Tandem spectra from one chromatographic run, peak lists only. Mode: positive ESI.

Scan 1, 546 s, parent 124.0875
- 124.0884/100.0
- 106.0650/2.6
- 83.0614/6.5

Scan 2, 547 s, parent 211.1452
- 211.1460/100.0
- 183.1481/10.1
- 155.0751/3.8
- 154.0799/9.5
- 148.1054/3.0
- 138.1215/3.5
- 127.0891/3.6
- 98.0597/6.3
- 97.0988/3.8
- 86.0922/7.4

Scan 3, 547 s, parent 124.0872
- 124.0865/100.0
- 83.0621/2.9

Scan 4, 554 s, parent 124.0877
- 124.0881/100.0
- 83.0608/2.8

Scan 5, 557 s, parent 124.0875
- 124.0886/100.0
- 116.9714/4.6
- 107.0643/5.6
- 106.0757/3.0
- 100.9503/3.9
- 84.0414/4.5

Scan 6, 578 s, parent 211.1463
- 211.1462/100.0
- 194.1210/5.1
- 164.1118/9.1
- 155.1519/7.2
- 151.0879/6.8
- 116.9852/6.1
- 98.0605/17.5
- 86.0949/6.3

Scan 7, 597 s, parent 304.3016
- 304.3025/100.0
- 302.3107/15.9
- 287.1999/5.4
- 224.1124/6.7
- 212.2371/6.7
- 207.1220/4.8
- 164.1411/9.6
- 150.9756/7.6
- 91.0526/24.2

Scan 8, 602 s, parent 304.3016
- 304.3022/100.0
- 302.3036/4.6
- 288.1352/4.5
- 284.3058/3.9
- 276.8890/4.5
- 244.9460/4.6
- 212.2388/15.9
- 179.0496/5.5
- 91.0528/27.5
- 90.9760/20.5

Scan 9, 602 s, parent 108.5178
- 106.0149/73.9
- 98.0116/8.3
- 97.0101/100.0
- 96.0094/81.2
- 93.9571/6.8
- 93.0034/6.8
- 88.0069/27.4
- 87.0035/63.6
- 78.9993/10.7
- 77.9986/21.0

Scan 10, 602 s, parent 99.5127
- 98.0077/17.2
- 97.0099/100.0
- 96.0099/2.2
- 89.0020/7.8
- 88.0038/28.9
- 87.0045/6.6

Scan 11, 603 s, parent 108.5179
- 106.0160/22.6
- 105.0139/18.1
- 98.0120/10.9
- 97.0102/30.0
- 96.0094/100.0
- 95.0104/6.6
- 88.0041/14.3
- 87.0042/81.2
- 86.0065/4.4
- 78.0000/7.3

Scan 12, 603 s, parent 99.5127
- 98.0095/12.7
- 97.0098/100.0
- 96.0089/26.1
- 92.9464/3.0
- 90.9460/2.5
- 88.9986/2.1
- 88.0054/23.8
- 87.0042/28.6
- 83.8793/2.3
- 77.9953/2.3

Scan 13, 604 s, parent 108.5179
- 106.0154/4.0
- 105.0146/10.9
- 99.9461/2.2
- 97.0105/5.1
- 96.0095/100.0
- 95.0129/11.9
- 88.0038/3.7
- 87.0044/78.2
- 86.0069/11.6
- 78.0002/5.8

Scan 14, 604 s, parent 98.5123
- 97.0090/47.1
- 96.0095/100.0
- 90.9475/3.4
- 89.0017/3.9
- 88.0053/16.3
- 87.1192/6.8
- 87.0049/92.9
- 86.0066/4.9
- 78.0006/13.6

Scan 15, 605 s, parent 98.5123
- 97.0086/19.1
- 96.0094/100.0
- 95.0121/15.9
- 90.9486/3.4
- 87.0038/82.4
- 86.0052/5.2
- 77.9994/4.7

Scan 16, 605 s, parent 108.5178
- 106.0115/4.9
- 105.0121/7.0
- 104.0146/2.6
- 97.0102/4.0
- 96.0097/100.0
- 95.0114/4.7
- 87.0042/90.6
- 86.0058/6.6
- 77.9975/2.5

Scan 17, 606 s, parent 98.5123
- 97.0100/11.1
- 96.0096/92.2
- 95.0121/7.7
- 90.9474/4.7
- 88.9501/2.0
- 88.0055/2.1
- 87.0046/100.0
- 86.0071/2.8
- 77.9987/5.5

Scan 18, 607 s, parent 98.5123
- 97.0100/6.2
- 96.0094/100.0
- 95.0111/10.4
- 90.9472/3.3
- 88.9542/2.1
- 87.0042/96.1
- 86.0075/7.6
- 82.9964/2.2
- 77.9992/6.1

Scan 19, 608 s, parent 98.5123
- 97.0095/4.3
- 96.0095/100.0
- 95.0119/6.9
- 90.9493/2.8
- 88.0054/3.3
- 87.0045/80.2
- 86.0059/5.4
- 78.0000/3.3

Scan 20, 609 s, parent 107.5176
- 104.0182/7.4
- 98.0167/6.1
- 96.0078/11.6
- 95.0112/100.0
- 93.0199/6.6
- 87.0047/10.9
- 86.0911/7.0
- 86.0062/49.2
- 84.0125/7.0

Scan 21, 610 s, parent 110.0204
- 105.0155/13.2
- 99.9493/4.1
- 99.0129/8.7
- 98.0156/3.1
- 96.0094/100.0
- 95.0122/3.7
- 90.9482/2.8
- 87.0042/97.9
- 86.0066/7.0
- 77.9992/6.6

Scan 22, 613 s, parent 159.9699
- 159.9710/100.0
- 153.9586/46.6
- 148.9773/25.0
- 146.9617/72.2
- 141.9563/34.9
- 135.9455/54.5
- 131.9764/40.1
- 128.9506/42.6
- 113.9620/52.5
- 90.9475/45.2

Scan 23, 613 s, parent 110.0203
- 105.0151/8.3
- 100.0151/2.7
- 99.9457/2.4
- 99.0126/9.8
- 97.0094/6.6
- 96.0089/74.2
- 95.0130/3.6
- 87.0042/100.0
- 86.0062/3.0
- 77.9983/6.8

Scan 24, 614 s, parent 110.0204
- 105.0159/8.8
- 99.0117/6.7
- 97.0102/3.6
- 96.0093/70.8
- 95.0135/5.1
- 87.0044/100.0
- 86.0061/4.8
- 77.9987/8.7

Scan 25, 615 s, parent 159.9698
- 159.9679/94.1
- 153.9564/36.3
- 148.9561/22.1
- 146.9624/100.0
- 141.9604/23.2
- 135.9461/49.9
- 128.9485/43.7
- 113.9629/35.5
- 108.9576/18.1
- 97.9688/18.7

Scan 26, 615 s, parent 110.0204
- 107.0113/3.3
- 106.0137/5.9
- 105.0131/7.6
- 99.0127/5.4
- 97.0068/3.4
- 96.0094/77.8
- 90.9452/3.8
- 87.0039/100.0
- 86.0068/3.7
- 77.9982/8.7

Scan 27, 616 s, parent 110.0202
- 110.0192/3.3
- 105.0154/10.9
- 99.0131/6.4
- 97.0105/2.8
- 96.0092/69.5
- 95.0093/2.7
- 88.0066/2.0
- 87.0041/100.0
- 86.0074/5.6
- 77.9990/5.4

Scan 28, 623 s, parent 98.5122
- 96.0094/38.0
- 95.0115/11.6
- 90.9482/6.5
- 87.0048/100.0
- 78.0967/8.3
- 78.0029/9.6

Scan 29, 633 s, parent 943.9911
- 943.9838/100.0
- 745.0807/8.3
- 712.2578/12.0
- 678.7208/9.8
- 648.2332/8.3
- 585.9641/9.1
- 460.3718/9.1
- 438.9974/10.5
- 360.9125/8.0
- 124.1143/8.3

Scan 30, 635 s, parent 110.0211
- 107.9484/3.6
- 106.0236/6.3
- 105.0132/9.9
- 99.0116/7.7
- 97.0116/11.8
- 96.0096/43.4
- 95.0101/3.6
- 87.0045/100.0
- 86.0069/3.9
- 77.9970/5.7

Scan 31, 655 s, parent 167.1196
- 167.1199/100.0
- 143.9843/10.5
- 139.1213/29.2
- 139.0866/20.6
- 127.0324/10.1
- 125.0217/10.1
- 120.0786/10.1
- 102.9693/29.6
- 98.9703/9.4
- 84.9612/40.8

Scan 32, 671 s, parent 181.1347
- 181.1315/65.8
- 166.0697/19.7
- 159.9585/19.7
- 153.1403/100.0
- 141.9569/19.3
- 138.1144/13.6
- 138.0818/13.6
- 125.9630/14.5
- 98.0582/15.4
- 90.9454/12.3

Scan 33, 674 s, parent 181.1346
- 181.1356/100.0
- 159.9700/15.4
- 153.1407/36.7
- 141.9614/7.5
- 131.0615/6.9
- 115.9871/7.9
- 112.0711/7.7
- 97.0814/10.0
- 95.0890/8.3
- 86.0944/7.3

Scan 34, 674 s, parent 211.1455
- 211.1459/100.0
- 183.1595/6.4
- 155.9753/2.5
- 155.1594/2.9
- 154.0729/5.2
- 138.1297/2.6
- 137.0607/2.7
- 114.0907/7.8
- 98.0575/3.9
- 86.0977/14.3

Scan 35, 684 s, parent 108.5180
- 105.0136/25.8
- 98.0140/12.1
- 96.0093/100.0
- 87.0046/59.6
- 86.0063/27.3
- 77.0027/23.2

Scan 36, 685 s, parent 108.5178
- 105.0156/15.7
- 104.0170/13.4
- 96.0094/100.0
- 87.0018/58.7
- 86.0064/16.3
- 77.9993/10.5

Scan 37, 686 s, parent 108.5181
- 105.0167/11.8
- 98.0112/6.2
- 97.0348/4.5
- 97.0101/13.5
- 96.0098/100.0
- 95.0094/12.2
- 90.9468/10.8
- 87.0032/37.5
- 77.9968/8.3

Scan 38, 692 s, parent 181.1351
- 181.1333/100.0
- 178.1077/16.8
- 165.1293/13.5
- 160.1992/14.5
- 155.1172/16.4
- 153.1396/24.8
- 153.1050/22.4
- 138.0675/12.6
- 123.0830/17.3
- 111.0752/13.5

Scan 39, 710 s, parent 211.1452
- 211.1469/100.0
- 183.1468/10.4
- 167.1518/4.7
- 155.1514/5.6
- 153.0679/3.5
- 140.0702/3.2
- 114.0904/4.0
- 109.0735/3.7
- 98.0582/4.6
- 86.0958/14.2

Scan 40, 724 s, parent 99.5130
- 98.0105/82.4
- 97.0099/100.0
- 88.0052/29.4
- 77.9993/22.1

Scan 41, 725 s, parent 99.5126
- 98.0080/23.6
- 97.0101/100.0
- 96.0075/26.4
- 89.0077/29.2
- 88.0025/77.8

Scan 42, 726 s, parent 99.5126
- 97.9980/12.5
- 97.0099/100.0
- 96.0083/19.3
- 92.9501/7.6
- 88.0045/51.9
- 87.0023/10.6

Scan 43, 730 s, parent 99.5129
- 97.1350/6.4
- 97.0113/66.1
- 96.0106/100.0
- 88.0048/22.7
- 87.0036/45.1

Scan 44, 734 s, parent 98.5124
- 96.0094/92.0
- 90.9497/8.4
- 88.0256/13.0
- 88.0081/10.7
- 87.0040/100.0

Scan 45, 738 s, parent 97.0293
- 95.0110/45.1
- 87.8886/19.4
- 87.1224/14.6
- 87.0053/100.0
- 86.9378/21.5
- 77.9988/11.8
- 77.0001/25.7

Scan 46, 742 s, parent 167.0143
- 162.0126/9.2
- 154.0621/8.7
- 144.0671/7.3
- 143.9959/29.5
- 139.1255/15.0
- 125.9854/8.0
- 124.0501/7.3
- 120.9786/9.0
- 84.9600/100.0
- 79.0549/8.0

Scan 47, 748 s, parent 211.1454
- 211.1454/100.0
- 183.1478/4.4
- 182.0795/2.4
- 167.1580/4.3
- 154.0691/2.3
- 153.0613/2.8
- 146.9941/2.6
- 138.1256/3.8
- 131.0076/2.7
- 86.0958/15.4

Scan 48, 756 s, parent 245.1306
- 245.1272/70.3
- 230.0760/11.0
- 227.9358/12.6
- 214.9645/10.7
- 211.1487/11.7
- 187.0804/11.0
- 175.9027/10.4
- 154.0734/23.0
- 120.0817/100.0
- 98.0579/29.2

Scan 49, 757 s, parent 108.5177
- 104.9954/34.2
- 97.8847/35.5
- 96.0105/89.5
- 87.0046/100.0

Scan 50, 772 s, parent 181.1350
- 181.1358/100.0
- 176.9864/15.0
- 159.9770/30.9
- 154.9914/14.1
- 153.1415/54.1
- 142.0622/15.5
- 133.0111/15.9
- 109.0312/13.6
- 102.9473/15.0
- 90.9491/30.0

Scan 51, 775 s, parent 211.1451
- 211.1455/100.0
- 199.0421/2.5
- 193.0883/2.1
- 183.1492/4.8
- 154.0742/6.4
- 143.9988/3.6
- 131.9739/2.8
- 114.0903/3.9
- 98.0603/10.7
- 86.0977/11.0

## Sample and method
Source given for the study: Homo sapiens
Instrument: maXis
Run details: medium: reinforced clostridial medium; method: C18 reverse phase, positive ESI, maXis Impact HD; extract: SPE, 100% methanol elution; strain: Bacteroides cellulosilyticus CL02T12C19; setting: anaerobic; material: culture supernatant
Title: HMP cultures full set
Keywords: bacteria, cultures, gut
